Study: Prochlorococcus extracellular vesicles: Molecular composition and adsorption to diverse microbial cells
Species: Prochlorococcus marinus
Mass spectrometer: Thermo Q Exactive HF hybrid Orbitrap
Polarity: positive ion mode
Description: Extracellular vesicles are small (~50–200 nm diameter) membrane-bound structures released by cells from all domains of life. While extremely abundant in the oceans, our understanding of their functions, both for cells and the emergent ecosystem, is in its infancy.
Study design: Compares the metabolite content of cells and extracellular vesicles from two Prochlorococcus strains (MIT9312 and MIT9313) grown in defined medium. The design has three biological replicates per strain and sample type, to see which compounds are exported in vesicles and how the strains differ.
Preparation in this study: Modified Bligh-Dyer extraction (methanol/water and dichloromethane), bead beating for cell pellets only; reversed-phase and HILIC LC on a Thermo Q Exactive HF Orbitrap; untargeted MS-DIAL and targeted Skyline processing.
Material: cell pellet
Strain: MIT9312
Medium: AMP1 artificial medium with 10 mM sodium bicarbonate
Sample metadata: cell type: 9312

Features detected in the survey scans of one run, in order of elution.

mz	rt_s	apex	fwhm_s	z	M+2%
277.088	521	6.1e4	25	-	-
142.119	522	1.6e5	9	-	-
291.926	522	1.1e5	23	-	-
217.082	522	6.9e4	11	-	-
296.145	522	5.9e4	9	-	-
257.074	523	1.8e5	16	-	-
161.033	524	1.5e5	33	-	-
103.051	526	2.1e5	11	-	-
235.092	527	2.2e5	12	-	-
252.119	528	7.0e4	11	-	-
182.077	529	1.0e5	26	-	-
207.984	529	6.1e4	13	-	-
185.031	530	6.8e4	24	-	-
191.104	530	6.3e4	65	-	-
194.085	531	3.7e5	73	-	-
360.964	531	6.5e4	11	-	-
224.128	533	2.7e5	125	-	-
156.984	533	1.7e5	24	-	-
716.025	533	1.5e5	9	-	-
189.114	533	1.2e5	12	-	-
181.097	533	8.5e4	14	-	-
247.079	533	6.6e4	10	-	-
285.971	533	6.1e4	10	-	-
411.065	533	6.0e4	6	-	-
137.082	534	3.4e5	33	-	-
377.160	534	2.3e5	13	-	-
266.047	534	2.0e5	15	-	-
211.181	534	1.1e5	39	-	-
399.129	534	8.0e4	8	-	-
204.028	534	4.3e5	12	-	-
127.050	534	1.9e5	17	-	-
189.052	534	1.3e5	12	-	-
94.546	534	1.2e5	12	-	-
172.080	534	1.1e5	9	-	-
180.088	534	1.0e5	18	-	-
270.148	534	9.5e4	20	-	-
205.083	534	9.3e4	14	-	-
178.072	534	9.1e4	10	-	-
393.078	534	9.1e4	6	-	-
485.004	534	7.5e4	7	-	-
122.054	534	7.4e4	5	-	-
399.142	534	6.5e4	5	-	-
267.042	535	6.1e5	14	-	-
149.046	535	5.8e5	12	-	-
137.046	535	2.7e5	14	-	-
199.070	535	2.7e5	13	-	-
94.040	535	1.5e5	9	-	-
80.948	535	1.4e5	38	-	-
518.172	535	1.2e5	6	-	-
337.146	535	1.0e5	8	-	-
224.019	535	8.3e4	13	-	-
182.091	535	8.1e4	10	-	-
194.060	535	6.5e4	6	-	-
259.589	536	5.2e5	8	2	-
125.035	536	4.7e5	13	-	-
183.075	536	3.4e5	15	-	-
612.412	536	2.4e5	15	-	-
283.974	536	2.4e5	14	-	-
279.019	536	2.1e5	14	-	-
720.019	536	1.4e5	72	-	-
722.016	536	1.0e5	12	-	-
207.099	537	5.5e5	11	1	-
281.977	537	3.0e5	13	-	-
165.521	537	2.6e5	11	-	-
166.626	537	2.6e5	11	-	-
142.061	537	2.0e5	12	-	-
213.107	537	2.0e5	13	-	-
113.046	537	1.4e5	17	-	-
276.119	537	1.3e5	7	-	-
285.071	537	1.1e5	6	-	-
183.071	537	9.0e4	12	-	-
120.056	538	3.2e5	15	-	-
139.062	538	2.9e5	13	-	-
192.138	538	1.7e5	20	-	-
184.083	538	1.5e5	14	-	-
268.044	538	9.3e4	7	-	-
281.023	538	8.5e4	11	-	-
166.015	538	8.0e4	9	-	-
394.133	538	7.7e4	7	-	-
148.062	539	6.4e5	11	-	-
181.083	539	4.8e5	15	-	-
277.021	539	3.2e5	13	-	-
107.024	539	3.0e5	12	-	-
97.040	539	2.1e5	19	-	-
186.038	539	1.6e5	11	-	-
194.067	539	1.1e5	7	-	-
282.601	539	1.1e5	9	-	-
610.184	539	1.0e5	9	-	-
260.589	539	1.0e5	6	-	-
224.055	539	9.2e4	12	-	-
181.060	539	8.1e4	8	-	-
269.039	539	7.9e4	12	-	-
195.185	539	6.9e4	7	-	-
154.073	540	2.1e5	18	-	-
232.119	540	8.4e4	9	-	-
152.036	540	6.8e4	7	-	-
718.022	541	1.7e5	72	-	-
613.415	541	1.1e5	13	-	-
162.078	541	6.5e4	13	-	-
140.057	541	6.4e4	21	-	-
714.029	542	7.0e4	64	-	-
214.191	542	6.2e4	23	-	-
757.092	543	7.3e4	36	-	-
479.187	545	4.8e5	10	1	-
138.055	547	5.8e4	10	-	-
139.050	549	1.7e5	11	-	-
137.071	549	6.1e4	8	-	-
102.128	550	4.9e5	48	-	-
104.107	550	9.7e4	26	-	-
380.185	552	1.1e5	10	-	-
214.099	554	2.0e5	75	-	-
558.052	555	6.8e4	6	-	-
201.087	556	1.8e5	9	-	-
218.114	556	1.5e5	8	-	-
159.076	556	8.2e4	10	-	-
103.087	557	6.4e5	14	-	-
258.108	557	2.0e5	7	-	-
604.064	557	6.1e4	5	-	-
160.076	561	7.7e4	19	-	-
196.083	562	6.5e4	10	-	-
91.055	563	2.1e5	23	-	-
417.185	564	3.0e5	12	1	-
94.547	564	8.0e4	5	-	-
157.097	565	2.2e5	15	-	-
343.006	565	8.9e4	54	-	-
215.094	566	1.2e5	120	-	-
215.043	566	6.8e4	12	-	-
432.172	567	1.9e5	14	1	-
232.044	567	1.5e5	53	-	-
231.116	567	8.0e4	26	-	-
436.144	567	7.7e4	8	-	-
414.162	568	5.9e5	9	1	-
210.197	568	6.0e4	29	-	-
238.093	569	4.7e5	9	1	-
345.003	569	8.2e4	37	-	-
491.254	570	3.4e5	9	1	-
190.107	571	5.1e5	13	1	-
147.076	571	3.5e5	12	-	-
184.170	571	6.6e4	10	-	-
157.170	572	4.4e5	22	1	-
155.070	574	8.5e4	9	-	-
126.078	574	6.4e4	27	-	-
230.047	576	1.2e5	51	-	-
176.071	577	1.2e5	35	-	-
234.097	577	1.1e5	5	-	-
416.556	577	6.7e4	8	-	-
500.054	581	1.1e5	29	-	-
214.017	581	7.1e4	15	-	-
505.048	582	2.3e5	40	-	-
94.546	582	1.4e5	12	-	-
88.064	582	5.8e4	49	-	-
367.547	583	7.3e4	10	-	-
388.182	583	2.5e5	16	1	-
711.569	583	7.1e4	25	-	-
170.994	583	7.1e4	28	-	-
471.557	583	6.7e4	5	-	-
177.087	583	5.8e4	15	-	-
712.567	584	9.6e4	16	-	-
725.049	584	6.0e4	14	-	-
123.044	585	3.6e5	8	-	-
147.044	585	1.5e5	8	-	-
223.108	585	1.3e5	8	-	-
722.052	585	8.2e4	39	-	-
366.169	585	8.0e4	8	-	-
142.119	585	6.6e4	7	-	-
708.073	586	1.5e5	33	-	-
714.565	586	1.1e5	20	-	-
95.050	586	8.7e4	7	-	-
661.060	586	5.8e4	24	-	-
165.055	587	6.0e5	9	1	-
218.102	587	1.9e5	8	-	-
119.049	587	1.8e5	9	-	-
224.059	587	1.4e5	9	-	-
312.547	587	7.3e4	16	-	-
243.226	587	6.9e4	20	-	-
209.981	587	6.7e4	27	-	-
327.130	587	6.1e4	6	-	-
341.044	588	1.5e5	35	-	-
716.562	588	6.3e4	6	-	-
102.034	589	6.8e4	97	-	-
285.083	589	6.3e4	7	-	-
206.102	590	3.7e5	7	-	-
871.078	590	2.2e5	21	-	-
452.045	590	1.8e5	43	-	-
143.154	590	1.5e5	21	-	-
611.054	590	1.4e5	28	-	-
207.983	590	1.3e5	45	-	-
366.549	590	1.2e5	17	-	-
244.093	590	1.2e5	7	-	-
654.072	590	1.2e5	29	-	-
878.068	590	9.7e4	26	1	-
394.048	590	8.4e4	14	-	-
207.098	590	7.0e4	11	-	-
548.066	590	6.9e4	17	-	-
343.041	590	6.6e4	13	-	-
153.041	590	6.6e4	6	-	-
346.038	590	6.1e4	25	-	-
172.991	590	5.9e4	30	-	-
551.062	591	6.3e5	28	-	-
605.063	591	5.1e5	30	1	-
242.223	591	4.6e5	21	-	-
181.038	591	4.5e5	46	-	-
874.073	591	3.5e5	21	-	-
344.041	591	3.3e5	49	-	-
875.072	591	3.2e5	22	1	-
603.065	591	2.7e5	25	1	-
445.054	591	2.6e5	34	-	-
447.051	591	2.6e5	30	-	-
339.048	591	2.5e5	35	-	-
289.041	591	2.5e5	43	-	-
88.113	591	2.1e5	23	-	-
821.071	591	1.7e5	35	-	-
608.058	591	1.5e5	29	-	-
337.050	591	1.5e5	37	-	-
365.550	591	1.4e5	24	-	-
549.064	591	1.3e5	21	-	-
449.048	591	1.1e5	27	-	-
392.051	591	1.1e5	28	-	-
173.092	591	1.0e5	13	-	-
498.057	591	1.0e5	7	-	-
553.558	591	9.8e4	18	-	-
554.557	591	9.7e4	12	-	-
234.041	591	8.5e4	45	-	-
471.557	591	8.3e4	7	-	-
213.094	591	7.3e4	7	-	-
551.560	591	6.4e4	7	-	-
658.067	592	6.6e5	35	-	-
495.063	592	5.8e5	34	-	-
389.056	592	5.3e5	46	-	-
550.063	592	4.8e5	30	-	-
873.075	592	3.7e5	22	-	-
656.069	592	3.7e5	34	-	-
872.076	592	3.1e5	24	-	-
664.058	592	2.6e5	36	-	-
154.980	592	2.3e5	56	-	-
418.553	592	2.2e5	24	-	-
419.552	592	2.1e5	27	-	-
250.128	592	1.9e5	7	-	-
823.068	592	1.6e5	22	-	-
417.555	592	1.5e5	28	-	-
421.549	592	1.0e5	8	-	-
502.051	592	9.5e4	20	-	-
558.051	592	9.1e4	22	-	-
443.057	592	8.8e4	21	-	-
212.020	592	8.8e4	54	-	-
825.063	592	8.5e4	25	-	-
180.138	592	8.4e4	17	-	-
473.553	592	8.0e4	10	-	-
873.572	592	7.6e4	11	1	88
555.555	592	6.8e4	6	-	-
399.041	592	6.3e4	11	-	-
723.052	593	3.1e5	42	-	-
817.076	593	1.5e5	31	-	-
870.080	593	1.4e5	20	-	-
666.055	593	9.9e4	22	-	-
311.548	593	7.7e4	19	-	-
388.117	593	7.3e4	19	-	-
200.002	593	5.8e4	39	-	-
450.048	594	7.1e5	43	-	-
395.047	594	6.1e5	43	-	-
607.060	594	5.5e5	31	-	-
662.061	594	4.8e5	40	-	-
609.057	594	2.9e5	32	1	-
397.044	594	2.1e5	43	-	-
819.074	594	1.8e5	35	-	-
877.069	594	1.6e5	20	-	-
364.552	594	1.3e5	16	-	-
552.559	594	1.1e5	25	-	-
713.566	594	1.0e5	23	-	-
416.556	594	9.7e4	7	-	-
156.978	594	7.3e4	52	-	-
472.555	594	7.0e4	17	-	-
815.078	594	6.8e4	27	-	-
474.552	594	6.7e4	11	-	-
390.054	594	6.3e4	10	-	-
152.983	595	2.9e5	59	1	-
420.550	595	1.4e5	31	-	-
601.069	595	6.8e4	17	-	-
198.004	596	6.1e5	55	-	-
205.986	596	1.3e5	33	-	-
165.063	596	1.2e5	50	-	-
241.106	596	6.7e4	9	-	-
196.083	596	4.3e5	10	-	-
156.984	596	2.5e5	56	-	-
222.099	596	2.2e5	10	-	-
209.987	596	2.0e5	63	-	-
189.123	596	1.6e5	9	-	-
211.984	596	1.3e5	62	-	-
203.103	596	1.1e5	11	-	-
239.037	596	9.9e4	44	-	-
168.088	596	9.2e4	10	-	-
293.923	596	8.2e4	7	-	-
180.088	596	6.4e4	11	-	-
378.133	596	6.3e4	9	-	-
422.186	597	1.1e5	8	-	-
478.119	597	8.1e4	8	-	-
354.079	597	7.2e4	9	-	-
289.929	598	4.5e5	12	1	58
287.932	598	2.7e5	10	1	-
275.956	598	1.0e5	16	-	-
293.931	598	8.0e4	8	-	-
203.043	598	6.7e4	9	-	-
183.034	599	4.5e5	42	-	-
141.006	599	4.1e5	36	1	45
198.965	599	3.2e5	8	-	-
200.962	599	2.8e5	8	-	-
294.885	599	2.4e5	7	1	67
186.028	599	2.3e5	13	-	-
292.888	599	1.4e5	8	-	-
277.953	599	1.4e5	12	-	-
202.959	599	7.0e4	9	-	-
215.897	599	6.9e4	6	-	-
279.950	599	6.4e4	7	-	-
163.030	599	6.2e4	8	-	-
575.094	599	6.1e4	4	-	-
496.105	600	2.0e5	7	1	59
161.033	600	1.6e5	9	-	-
338.342	600	1.2e5	119	-	-
202.041	600	1.1e5	25	-	-
217.894	600	9.0e4	7	-	-
159.017	600	6.6e4	16	-	-
214.943	600	6.0e4	7	-	-
292.014	601	5.6e5	47	-	-
223.116	601	4.3e5	689	-	-
257.989	601	2.1e5	8	1	93
313.996	601	8.1e4	14	-	-
261.984	601	5.9e4	8	-	-
268.014	602	3.6e5	43	-	-
99.092	602	1.3e5	110	-	-
235.143	602	1.1e5	11	-	-
80.948	602	9.7e4	11	-	-
157.049	602	8.8e4	8	-	-
187.144	602	8.2e4	26	-	-
126.078	602	8.0e4	66	-	-
151.087	602	7.6e4	111	-	-
223.977	602	7.6e4	20	-	-
256.987	602	7.1e4	7	-	-
112.062	602	7.0e4	46	-	-
141.085	602	6.2e4	30	-	-
225.131	602	5.7e4	11	-	-
101.108	603	2.5e5	61	-	-
198.997	603	1.8e5	12	-	-
240.023	604	3.9e5	24	1	64
214.975	604	8.7e4	12	-	-
255.953	604	7.8e4	10	-	-
256.955	604	6.3e4	8	-	-
180.999	605	1.4e5	13	-	-
142.119	605	1.2e5	15	-	-
200.994	605	1.2e5	12	-	-
185.034	605	6.8e4	15	-	-
587.453	606	8.2e4	108	-	-
182.996	606	6.2e4	12	-	-
147.100	608	6.2e5	24	-	-
391.094	608	2.6e5	69	-	-
164.126	608	1.3e5	24	-	-
104.107	608	7.7e4	116	-	-
237.955	608	7.3e4	34	-	-
132.066	608	6.5e4	13	-	-
229.049	610	1.2e5	11	-	-
157.097	610	8.7e4	60	-	-
113.108	610	7.5e4	118	-	-
312.041	611	6.5e5	67	-	-
119.090	611	4.5e5	749	-	-
172.116	611	3.9e5	87	-	-
86.072	611	3.7e5	125	-	-
224.128	611	3.1e5	110	-	-
125.108	611	2.3e5	112	-	-
149.027	611	2.0e5	8	-	-
175.098	611	1.8e5	116	-	-
270.076	611	1.2e5	9	-	-
354.051	611	1.0e5	19	-	-
209.129	611	9.6e4	20	-	-
183.073	611	8.6e4	18	-	-
156.042	611	8.0e4	44	-	-
240.986	611	7.2e4	27	-	-
111.092	612	5.2e5	112	-	-
309.041	612	1.7e5	67	-	-
208.133	612	1.4e5	25	-	-
249.120	612	1.1e5	7	-	-
177.114	612	1.1e5	122	-	-
157.108	612	9.9e4	112	-	-
207.059	612	9.2e4	12	-	-
206.025	612	6.0e4	9	-	-
208.093	613	1.5e5	10	-	-
266.084	613	1.2e5	10	-	-
154.061	613	5.9e4	44	-	-
449.147	614	2.6e5	62	-	-
244.264	614	2.2e5	124	1	-
166.136	614	2.0e5	23	-	-
133.105	614	1.6e5	120	-	-
223.039	614	7.2e4	34	-	-
128.954	615	3.3e5	64	-	-
163.098	615	2.8e5	245	-	-
219.989	615	2.2e5	55	-	-
85.040	615	1.7e5	109	-	-
164.093	615	1.4e5	121	-	-
143.120	615	8.6e4	98	-	-
272.295	615	7.6e4	120	-	-
265.050	615	7.3e4	11	-	-
189.114	615	6.9e4	111	-	-
